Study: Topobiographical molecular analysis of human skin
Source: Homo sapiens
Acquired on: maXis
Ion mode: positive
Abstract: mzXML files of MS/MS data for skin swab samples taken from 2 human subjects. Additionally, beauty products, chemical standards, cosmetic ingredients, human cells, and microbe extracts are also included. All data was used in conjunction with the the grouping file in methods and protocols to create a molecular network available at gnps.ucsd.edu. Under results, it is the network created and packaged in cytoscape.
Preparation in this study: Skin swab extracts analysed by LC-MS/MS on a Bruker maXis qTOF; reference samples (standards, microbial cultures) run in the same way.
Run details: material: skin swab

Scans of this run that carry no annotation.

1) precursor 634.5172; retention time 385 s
103.066	16
131.070	17
133.088	16
135.077	16
135.119	15
175.104	18
205.100	15
215.026	18
222.140	18
227.131	15
235.134	19
247.204	25
281.251	17
291.230	35
319.225	16
335.271	20
337.105	100
338.108	49
365.134	18
371.219	26
491.283	54
553.294	21
604.390	16
617.426	82
618.425	58
619.435	26
629.455	16
632.282	16

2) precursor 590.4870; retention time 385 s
109.062	17
121.064	22
133.092	23
179.134	21
194.124	19
217.072	18
222.157	18
266.174	19
271.190	19
291.228	29
306.163	18
325.194	17
337.101	27
343.198	17
365.132	17
383.245	18
422.256	17
433.247	18
447.258	32
459.305	18
529.386	18
561.615	17
570.328	17
573.403	100
574.398	39
575.402	18
588.286	19
588.386	25

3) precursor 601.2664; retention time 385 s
105.033	18
117.095	12
133.084	17
149.058	19
175.107	13
177.113	22
193.086	12
254.145	12
260.159	12
261.107	27
291.132	12
300.181	14
301.215	13
303.175	12
333.180	12
341.884	12
365.136	100
366.141	28
368.219	15
405.091	13
441.241	13
444.735	12
455.690	13
524.331	14
527.619	14
552.373	15
583.417	13
594.415	33

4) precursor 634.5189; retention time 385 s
107.043	14
119.082	14
123.082	14
145.099	14
157.090	14
164.081	14
177.114	25
235.131	14
236.147	13
265.158	20
291.226	14
293.202	14
317.242	14
335.262	16
336.290	15
337.105	47
340.243	13
355.194	14
423.838	14
450.219	13
479.463	16
483.804	14
491.274	21
538.862	14
610.746	13
617.424	100
618.429	78
619.433	14

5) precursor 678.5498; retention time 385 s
121.064	5
124.083	3
147.075	3
153.086	2
155.098	2
177.110	4
188.107	3
195.945	3
245.137	3
247.201	4
248.210	3
249.147	3
261.164	2
265.166	5
275.232	2
276.731	2
288.168	2
292.237	3
337.106	49
338.109	16
356.360	2
365.137	100
366.138	20
423.147	3
424.900	2
506.444	3
661.449	9
662.450	4

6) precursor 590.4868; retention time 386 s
107.051	11
109.100	12
133.063	10
133.086	11
134.083	11
166.835	10
171.115	11
177.115	20
183.075	10
191.149	10
193.122	12
208.821	10
211.132	11
221.147	10
225.113	11
232.126	11
247.209	24
253.142	25
291.227	14
311.200	12
333.202	19
367.209	11
371.213	12
447.256	31
549.292	12
559.355	11
573.401	100
574.403	44

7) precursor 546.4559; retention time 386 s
132.091	21
133.085	66
166.979	18
177.115	22
203.137	18
221.138	49
234.077	18
271.144	33
283.178	17
291.230	17
297.168	18
335.260	17
337.101	28
338.104	22
393.273	18
397.210	22
403.230	50
404.240	21
405.279	18
419.067	19
439.318	18
452.284	18
467.342	20
493.353	24
508.397	18
510.351	26
529.377	100
530.374	77

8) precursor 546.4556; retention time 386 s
117.072	8
133.085	21
147.080	14
149.094	9
177.114	20
211.130	11
221.136	19
233.076	9
247.205	12
279.164	7
291.233	14
292.230	6
309.176	7
331.224	7
335.256	16
337.105	20
338.106	14
359.200	10
374.222	6
379.276	8
403.233	32
404.234	7
467.307	7
467.352	7
516.810	7
529.373	100
530.377	58
531.375	15

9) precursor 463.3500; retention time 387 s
105.037	21
121.067	18
133.087	28
145.071	19
150.046	23
162.085	20
163.080	19
177.108	36
188.099	20
190.797	21
195.121	31
221.136	22
223.166	18
255.212	18
261.122	24
265.195	20
305.106	28
307.145	19
311.161	18
349.224	20
363.301	49
385.294	100
405.663	23
428.369	18
439.267	22
444.093	31
446.808	20
449.717	21

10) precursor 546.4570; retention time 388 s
105.073	6
108.053	7
131.068	9
133.085	28
167.113	6
177.112	21
209.122	10
239.166	9
247.206	8
254.154	8
265.157	17
267.161	7
291.231	14
292.232	13
335.259	15
337.106	27
338.111	7
339.111	9
376.190	6
403.229	30
404.236	6
424.308	7
452.324	8
509.347	6
529.374	100
530.372	17
530.948	7
531.380	7

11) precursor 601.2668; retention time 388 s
105.034	39
107.039	24
133.089	45
134.083	20
166.091	22
199.119	22
206.029	20
221.135	52
226.155	20
233.080	51
243.149	21
261.111	43
320.745	22
338.737	21
364.782	24
365.137	100
384.284	24
502.807	34
503.812	24
505.295	22
552.357	21
572.413	25
589.395	29
590.395	30
593.911	33
594.419	31
595.318	27
598.424	21

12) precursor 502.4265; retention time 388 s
93.067	5
117.070	6
118.075	5
133.087	30
135.082	5
141.071	7
148.037	6
155.105	6
165.089	6
169.121	6
176.102	6
177.112	13
179.134	5
207.141	6
223.127	6
229.139	7
273.220	6
291.235	10
295.692	6
359.206	66
360.211	21
390.117	6
399.225	6
412.184	7
441.324	7
483.965	8
485.348	100
486.351	35

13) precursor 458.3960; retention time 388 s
105.031	6
121.066	14
146.093	6
155.095	8
160.994	7
165.001	6
165.087	11
177.122	6
199.055	6
201.170	6
209.115	11
217.157	6
221.133	6
273.219	8
291.233	11
308.704	7
309.071	6
310.019	6
310.092	7
315.180	100
316.184	30
317.186	6
363.313	6
371.164	6
441.323	77
442.321	12
443.321	13
455.189	14

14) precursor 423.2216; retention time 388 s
105.029	31
123.115	41
134.108	36
144.082	44
145.014	33
150.063	33
165.088	34
191.091	31
191.138	34
192.992	34
209.163	34
212.813	34
237.138	34
239.151	64
277.115	38
287.760	33
318.701	33
329.182	39
357.204	39
363.307	33
383.202	33
397.987	39
398.054	34
413.279	38
420.162	34
420.275	98
421.243	46
421.280	100

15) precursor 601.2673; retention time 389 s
133.087	22
163.074	16
177.112	23
183.118	13
199.120	13
207.056	13
214.234	13
221.139	13
233.076	29
245.156	15
261.109	22
262.132	21
272.268	14
274.184	18
340.228	13
365.133	100
366.144	23
371.208	13
382.097	13
408.804	15
459.326	13
502.806	13
532.075	13
560.844	19
563.394	17
593.910	31
594.432	22
594.931	20

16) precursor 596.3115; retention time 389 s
105.034	33
105.077	3
106.036	3
133.084	8
149.060	49
150.061	12
161.110	3
163.076	100
164.076	11
168.111	4
173.063	4
193.086	29
221.115	16
222.120	3
276.149	4
319.220	8
320.238	5
341.102	26
342.108	6
343.107	3
369.136	7
399.142	6
415.817	3
426.264	3
562.397	3
579.216	4
587.413	3
594.389	5

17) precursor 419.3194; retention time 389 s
105.032	34
106.038	21
111.117	19
112.971	25
127.142	21
130.048	20
131.075	21
141.114	19
151.112	25
163.075	100
164.079	65
177.106	28
221.109	16
239.146	34
249.185	21
259.131	26
273.154	20
313.096	26
332.795	22
337.108	22
353.208	16
371.159	26
371.219	30
387.248	23
398.103	21
402.298	22
404.738	24
417.268	16

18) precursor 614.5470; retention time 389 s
111.118	17
113.134	17
132.088	18
133.087	28
175.091	17
221.138	17
222.134	27
265.166	28
271.258	22
273.263	17
281.107	18
309.099	18
315.294	18
319.222	20
319.283	16
337.106	43
353.218	15
400.979	17
403.344	15
415.253	45
428.241	16
485.130	15
516.317	16
594.425	17
597.456	89
598.459	25
599.463	21
612.466	100

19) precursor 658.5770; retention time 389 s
111.050	27
127.152	29
133.087	59
177.110	43
192.021	24
221.141	48
268.163	23
272.173	28
305.203	24
315.287	29
331.208	23
340.943	24
341.252	27
365.134	34
365.219	23
401.318	24
425.270	24
449.793	26
450.708	26
459.270	24
469.282	26
469.345	24
476.307	24
501.779	31
639.464	33
641.479	100
642.488	29
656.494	87

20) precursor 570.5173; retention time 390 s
100.090	20
109.104	23
133.087	67
177.113	55
196.087	20
221.147	23
222.149	19
265.161	30
279.191	20
283.198	24
337.094	24
371.228	47
372.226	26
380.164	26
397.301	24
428.764	20
438.672	21
439.859	22
469.744	23
511.400	20
538.347	23
539.305	24
551.413	54
552.433	33
553.432	100
554.437	51
555.450	25
568.443	82

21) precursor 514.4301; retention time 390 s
102.063	11
166.086	11
177.115	12
221.140	11
229.097	11
232.126	14
236.893	12
273.707	11
333.189	17
367.247	12
414.759	14
415.261	11
417.243	16
481.245	13
493.278	11
505.863	100
506.359	45
506.668	11
506.851	19
507.004	11
507.375	17
508.343	57
509.343	20
511.350	28
511.832	11
512.331	30
512.408	17
512.832	21

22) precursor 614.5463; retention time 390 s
99.044	20
117.089	19
131.071	23
133.089	24
149.100	19
198.013	19
221.080	23
221.146	21
224.916	23
243.155	23
252.839	23
271.271	20
303.182	22
315.291	57
337.104	63
415.254	59
416.261	20
423.838	29
428.146	22
514.300	21
582.364	33
585.487	20
593.365	25
593.851	45
595.427	50
597.457	100
598.462	28
612.470	90

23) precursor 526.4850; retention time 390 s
102.067	9
133.085	29
177.110	37
199.125	9
221.138	11
225.148	11
228.243	9
240.105	9
261.180	9
269.180	11
271.262	11
287.181	10
301.236	9
315.284	15
327.200	48
328.207	21
396.184	9
428.264	9
436.758	10
486.173	9
494.318	21
494.818	10
497.305	9
507.382	27
508.389	12
509.402	100
510.402	17
524.419	12

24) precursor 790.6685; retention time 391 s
133.083	64
169.108	45
221.142	41
233.069	38
237.016	43
273.007	40
305.183	45
309.193	40
311.168	41
315.284	53
316.296	43
335.030	38
345.245	51
415.274	38
421.214	41
444.006	41
462.173	45
489.220	38
494.759	40
518.755	40
519.317	40
608.037	43
612.683	40
760.476	47
772.488	47
773.558	100
774.562	100
788.573	68

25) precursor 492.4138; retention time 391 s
115.071	9
121.102	8
133.087	19
149.132	8
159.117	9
210.116	9
252.160	9
296.195	9
298.746	9
318.194	8
384.240	11
392.748	23
393.248	12
395.218	34
395.722	13
403.212	8
418.103	10
476.309	9
483.850	100
484.062	11
484.348	48
484.853	20
485.594	9
486.326	35
486.827	20
486.918	10
489.370	14
490.324	18

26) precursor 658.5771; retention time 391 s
129.053	29
199.112	26
219.121	28
221.136	32
227.238	23
233.220	24
255.160	23
255.238	25
265.163	53
275.159	23
286.244	23
315.292	37
321.750	27
329.203	24
333.307	25
355.228	23
367.182	24
416.251	30
418.314	24
459.276	34
475.223	27
639.428	32
639.477	34
641.483	100
642.483	88
643.482	28
655.146	24
656.495	84

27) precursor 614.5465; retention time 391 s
113.064	11
131.071	11
133.086	16
134.088	12
163.023	10
163.076	11
177.116	20
191.121	14
221.136	17
265.167	18
283.181	11
298.994	12
303.113	11
309.092	11
315.288	20
337.104	39
338.110	15
359.312	12
365.133	13
415.248	29
462.186	13
474.279	11
501.192	13
555.295	12
595.437	29
597.457	100
598.454	43
612.462	26

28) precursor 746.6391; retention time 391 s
131.082	20
133.087	32
178.116	20
183.212	20
207.181	20
221.136	41
223.112	25
225.118	23
258.984	23
264.106	22
265.166	22
284.126	21
298.684	29
319.173	25
337.114	39
430.321	21
483.367	34
541.214	22
541.852	23
547.334	27
607.581	22
727.503	28
729.462	26
729.538	100
730.539	43
731.541	27
738.423	21
744.540	39

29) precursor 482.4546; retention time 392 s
111.117	10
133.085	44
141.117	9
143.110	12
155.098	11
162.995	12
166.982	12
177.112	50
195.119	13
200.129	10
221.139	9
243.152	12
269.235	11
271.268	9
283.176	47
284.175	26
309.098	14
315.286	12
358.262	9
384.240	9
450.286	18
461.351	10
463.359	21
464.363	12
465.378	100
465.852	11
466.382	41
479.889	11

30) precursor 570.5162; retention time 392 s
133.085	18
134.089	9
135.105	10
177.112	34
221.136	16
243.154	8
265.162	14
271.263	7
283.168	8
309.189	14
315.289	22
316.298	9
331.704	7
337.106	7
371.228	21
375.203	7
450.780	7
485.296	8
494.171	7
531.530	6
538.340	10
548.793	7
551.411	14
552.411	9
553.432	100
554.434	43
554.560	8
568.441	49

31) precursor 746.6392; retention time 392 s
96.052	17
99.118	17
123.079	18
125.130	20
133.086	21
161.102	19
176.095	19
177.115	20
178.119	18
249.144	19
249.172	18
259.086	19
271.259	23
276.044	20
337.112	20
401.230	20
441.241	18
447.376	20
484.355	23
515.288	18
547.197	20
547.339	22
729.535	100
730.537	20
731.545	30
737.477	20
740.461	19
744.546	27

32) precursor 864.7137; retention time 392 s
113.132	60
117.088	43
126.059	45
131.086	47
133.090	87
143.029	49
153.089	43
167.090	43
177.113	64
183.118	43
269.944	45
320.026	45
321.002	43
346.198	51
353.210	49
360.251	49
384.955	47
440.368	43
519.095	45
556.721	47
573.327	45
590.062	43
624.467	45
674.415	49
847.598	100
848.595	53
861.610	60
862.628	72

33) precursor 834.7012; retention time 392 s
105.031	16
105.862	18
117.093	17
121.065	19
121.083	17
133.086	59
175.102	20
245.947	24
262.119	17
309.188	25
315.295	32
365.128	16
377.212	16
442.273	22
485.311	18
531.370	18
534.505	16
627.278	19
627.805	16
635.378	21
656.302	18
683.096	20
767.874	17
792.844	17
817.585	100
818.602	33
832.525	18
832.622	21

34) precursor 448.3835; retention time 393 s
107.084	10
113.132	10
133.087	11
153.091	10
156.075	10
161.130	16
163.076	11
221.143	12
241.135	11
243.155	10
265.166	10
276.160	11
340.213	16
341.954	10
348.722	15
359.261	10
371.251	10
395.793	10
429.328	10
431.294	11
431.327	16
439.823	100
440.326	31
442.303	87
442.807	49
443.305	11
446.373	10
446.798	15

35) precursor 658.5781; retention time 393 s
149.137	11
175.093	11
177.110	29
190.117	13
201.108	11
221.138	23
265.162	33
269.154	13
315.287	17
316.292	11
337.224	11
353.207	12
365.130	13
366.135	14
441.274	16
455.839	12
459.284	45
460.305	17
482.389	21
502.278	11
525.319	11
626.877	12
639.478	15
641.483	100
642.485	53
643.492	19
656.342	12
656.497	25

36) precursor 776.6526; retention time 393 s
97.102	22
133.084	57
161.113	11
169.201	11
175.096	28
205.143	16
221.139	28
263.145	17
265.079	12
265.102	13
271.268	13
309.188	15
353.214	12
366.139	15
397.251	22
406.749	12
488.077	13
535.424	13
589.946	14
659.320	12
692.225	12
716.831	12
719.272	13
759.550	100
760.532	32
760.567	36
773.557	43
774.560	31

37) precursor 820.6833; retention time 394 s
108.053	74
131.071	56
133.084	100
169.198	64
193.069	54
222.145	56
227.235	56
241.055	56
265.168	97
265.873	56
271.258	51
279.008	62
315.288	97
316.293	62
337.107	74
353.194	59
365.130	54
397.246	82
461.293	74
575.290	54
598.607	56
715.544	56
751.518	82
803.579	85
804.568	62
808.466	56
817.576	79
818.595	62

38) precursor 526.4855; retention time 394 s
133.087	40
163.031	11
177.112	34
178.119	10
199.121	10
211.134	10
221.139	19
227.127	12
227.234	11
243.163	10
265.165	17
271.254	10
309.190	12
315.294	12
327.202	46
331.697	10
337.277	10
403.232	10
425.235	10
429.270	9
437.727	9
485.292	9
494.812	13
507.394	23
509.403	100
510.405	29
511.417	17
524.412	13

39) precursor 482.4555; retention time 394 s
111.117	12
117.091	7
126.135	8
127.146	9
133.086	30
141.114	7
155.095	8
177.110	16
183.209	7
195.123	9
210.116	8
242.158	7
265.161	9
283.173	82
284.180	19
313.283	8
315.289	15
377.324	12
384.232	16
384.751	7
450.789	10
459.296	7
463.353	15
464.370	13
465.378	100
466.381	36
467.378	14
480.469	7

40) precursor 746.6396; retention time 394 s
118.089	9
123.115	9
133.084	34
161.114	10
177.114	38
221.139	15
227.120	10
265.159	10
271.263	10
307.180	12
316.293	9
353.218	12
397.242	12
508.316	9
529.320	9
547.333	12
547.411	14
548.335	10
568.762	9
574.833	9
597.457	9
729.538	100
729.661	20
730.539	65
731.537	11
731.653	9
743.472	9
744.556	15

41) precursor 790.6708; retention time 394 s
91.053	17
125.093	14
133.085	29
134.090	23
177.111	19
180.112	14
197.010	13
219.125	14
239.145	14
263.147	15
265.170	17
293.028	17
315.292	15
327.201	13
328.065	13
337.120	17
353.222	22
355.220	13
636.072	14
651.300	17
665.584	14
687.885	14
690.819	14
707.503	14
767.324	14
773.566	100
774.561	41
775.562	15

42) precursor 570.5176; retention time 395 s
133.086	24
150.190	4
174.077	4
177.114	15
183.218	6
189.107	4
199.127	8
221.138	17
243.156	6
265.167	18
266.168	6
271.258	8
309.189	5
315.289	9
327.200	6
328.205	6
337.110	5
371.227	22
372.234	11
472.284	4
481.298	5
510.416	5
538.320	6
553.431	100
554.435	33
555.443	9
568.379	4
568.441	5

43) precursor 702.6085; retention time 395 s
105.034	9
127.150	9
133.083	40
161.120	9
179.091	9
183.212	12
221.137	15
265.165	22
271.262	9
310.790	11
311.260	9
315.288	13
327.200	11
332.208	9
337.104	12
343.153	24
353.212	11
365.138	60
366.145	9
401.203	10
503.304	32
504.318	15
532.783	9
641.474	13
667.432	12
685.508	100
686.511	64
687.525	11

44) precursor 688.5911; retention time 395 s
133.086	37
177.112	61
178.114	14
221.139	24
223.139	9
257.247	34
265.161	29
301.273	11
302.280	12
309.190	36
310.188	15
315.286	13
317.187	9
353.219	20
397.247	13
398.245	14
441.270	11
457.347	9
477.375	11
503.299	30
629.779	10
671.491	100
672.499	64
673.500	31
674.501	11
675.505	9
685.502	39
686.512	23

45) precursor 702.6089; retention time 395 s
105.031	7
133.085	17
177.113	20
183.204	7
201.164	7
219.128	7
221.139	24
243.143	6
265.164	9
271.260	12
274.181	6
277.158	6
315.291	21
343.155	9
352.076	6
353.213	6
365.135	63
397.247	6
416.746	6
472.812	6
503.305	19
520.827	6
547.602	6
553.431	6
685.507	100
686.515	30
687.512	10
691.426	9

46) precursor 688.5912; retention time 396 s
103.056	12
133.085	94
177.114	54
179.132	14
183.213	28
189.120	12
219.116	13
221.140	14
230.152	13
257.248	14
265.174	26
301.276	27
305.166	12
309.190	18
315.290	28
353.216	26
429.291	12
450.296	12
503.312	36
585.921	13
645.574	12
671.426	12
671.495	100
672.498	81
673.496	18
681.957	14
685.509	29
686.517	47

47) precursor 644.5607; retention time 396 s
133.085	28
177.115	30
213.224	10
221.138	20
257.249	14
265.165	26
301.273	17
302.273	9
309.190	13
315.284	9
353.216	11
365.134	14
397.234	17
415.245	8
433.355	8
459.280	19
460.280	9
539.406	8
561.390	10
563.406	8
583.431	8
597.452	8
627.468	100
628.475	58
629.474	21
637.949	11
641.485	20
642.488	34

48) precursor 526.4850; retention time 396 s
117.089	10
133.086	24
144.075	9
155.098	6
161.117	6
177.113	21
195.119	8
199.125	6
221.139	22
243.151	10
245.142	5
265.169	9
271.262	7
309.192	13
315.293	8
327.202	43
328.204	8
353.226	6
372.194	5
465.376	5
466.384	5
494.314	11
505.308	6
507.398	5
509.406	100
510.411	25
511.416	11
520.337	6

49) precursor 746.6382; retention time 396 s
133.084	15
139.147	10
177.116	20
178.116	10
191.108	11
221.142	21
265.162	10
269.999	10
271.295	10
275.889	10
300.995	10
309.195	11
315.288	31
327.213	10
344.189	10
397.243	14
410.205	10
415.249	15
430.227	12
441.281	14
459.301	10
547.336	24
548.330	15
589.946	12
660.833	11
702.669	10
729.534	100
730.544	47

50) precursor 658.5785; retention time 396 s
113.133	5
133.086	39
175.099	4
177.114	19
178.116	5
205.143	5
221.136	9
227.241	8
233.070	5
265.164	9
271.265	12
277.099	4
309.188	5
315.287	17
327.205	6
353.219	4
355.216	5
371.238	6
415.255	6
459.277	26
543.386	5
553.429	7
561.396	12
623.475	6
641.483	100
642.483	60
643.495	14
656.498	5

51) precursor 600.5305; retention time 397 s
133.087	19
169.196	5
177.113	15
213.217	4
221.140	12
223.147	4
257.249	16
258.247	5
261.109	10
265.166	14
266.166	4
271.270	3
276.160	4
301.273	13
309.190	4
345.301	4
355.711	4
365.136	11
415.254	9
416.261	5
495.393	5
539.412	5
583.440	100
584.446	35
585.439	8
594.420	6
597.458	5
598.456	15
